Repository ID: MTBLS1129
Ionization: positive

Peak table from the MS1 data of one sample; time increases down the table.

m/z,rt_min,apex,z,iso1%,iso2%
326.184,0.40,5.6e3,-,-,-
388.231,0.40,5.0e3,-,-,-
173.092,0.40,4.2e3,-,-,-
303.206,0.40,3.7e3,-,-,-
343.211,0.40,3.3e3,-,-,-
444.306,0.40,3.1e3,-,-,-
316.995,0.40,1.5e4,-,-,-
274.188,0.40,1.3e4,-,-,-
172.134,0.40,1.2e4,-,-,-
192.160,0.40,1.0e4,-,-,-
331.208,0.40,8.5e3,-,-,-
405.210,0.40,6.6e3,-,-,-
166.086,0.40,5.7e3,-,-,-
524.336,0.40,5.7e3,-,-,-
338.185,0.40,5.2e3,-,-,-
385.132,0.40,4.3e3,-,-,-
179.991,0.40,3.8e3,-,-,-
434.121,0.40,3.0e3,2,39,-
134.118,0.41,1.5e4,1,7,-
146.027,0.41,1.5e4,-,-,-
192.032,0.41,1.2e4,-,-,-
432.226,0.41,8.2e3,-,-,-
275.933,0.41,3.2e3,-,-,-
204.380,0.41,5.8e3,-,-,-
207.986,0.41,3.1e3,-,-,-
161.981,0.42,6.0e3,-,-,-
254.011,0.42,4.1e3,-,-,-
136.932,0.43,1.7e4,-,-,-
193.931,0.43,6.4e3,-,-,-
147.114,0.43,3.3e3,-,-,-
265.023,0.43,1.8e4,-,-,-
204.997,0.43,8.2e3,-,-,-
292.199,0.43,6.0e3,1,15,-
342.064,0.43,4.1e3,-,-,-
130.526,0.44,5.6e3,-,-,-
218.151,0.44,3.6e3,-,-,-
169.037,0.45,5.9e3,-,-,-
218.983,0.45,9.3e3,-,-,-
139.531,0.45,4.8e3,-,-,-
195.969,0.46,1.9e4,-,-,-
236.995,0.46,4.4e3,-,-,-
113.034,0.46,3.7e3,-,-,-
223.965,0.46,3.4e3,-,-,-
270.952,0.47,5.1e3,-,-,-
265.026,0.47,1.7e4,-,-,-
112.007,0.47,2.9e3,-,-,-
232.013,0.48,7.3e3,-,-,-
172.976,0.48,3.4e3,-,-,-
221.017,0.49,3.0e3,-,-,-
646.044,0.49,5.6e3,-,-,-
273.955,0.49,4.4e3,-,-,-
255.945,0.49,3.3e3,-,-,-
156.042,0.50,1.2e4,-,-,-
214.918,0.50,6.8e3,-,-,-
123.040,0.50,5.8e3,-,-,-
167.013,0.50,4.5e3,-,-,-
176.038,0.50,3.8e3,-,-,-
223.005,0.50,3.7e3,-,-,-
159.969,0.51,9.1e3,-,-,-
140.068,0.51,7.1e3,-,-,-
187.057,0.51,5.8e3,-,-,-
146.028,0.52,1.4e4,-,-,-
192.033,0.52,1.0e4,-,-,-
188.129,0.52,2.9e3,-,-,-
141.001,0.52,1.7e4,-,-,-
88.023,0.52,1.2e4,-,-,-
151.036,0.52,5.6e3,-,-,-
199.188,0.52,4.1e3,-,-,-
136.062,0.53,2.0e4,-,-,-
160.133,0.53,6.5e3,-,-,-
317.984,0.53,2.9e3,-,-,-
274.185,0.53,9.6e3,-,-,-
202.040,0.53,9.5e3,-,-,-
221.020,0.53,4.8e3,-,-,-
543.129,0.53,3.2e3,-,-,-
196.987,0.54,6.3e3,-,-,-
515.144,0.54,6.1e3,2,50,-
362.009,0.54,5.2e3,-,-,-
263.015,0.54,5.0e3,-,-,-
254.004,0.54,4.4e3,-,-,-
416.225,0.54,4.1e3,-,-,-
361.209,0.54,4.1e3,-,-,-
210.019,0.54,3.2e3,-,-,-
112.051,0.54,2.0e4,-,-,-
327.067,0.54,1.1e4,-,-,-
186.113,0.54,1.0e4,-,-,-
346.040,0.54,6.6e3,-,-,-
172.133,0.54,6.6e3,-,-,-
596.171,0.54,5.3e3,2,48,-
368.991,0.54,5.3e3,-,-,-
267.059,0.54,4.1e3,-,-,-
304.161,0.54,3.7e3,-,-,-
348.069,0.54,3.4e3,-,-,-
331.044,0.54,3.1e3,-,-,-
392.132,0.54,2.9e3,-,-,-
226.961,0.55,1.6e4,-,-,-
236.073,0.55,1.3e4,-,-,-
302.121,0.55,1.1e4,-,-,-
277.032,0.55,7.5e3,-,-,-
324.062,0.55,7.0e3,-,-,-
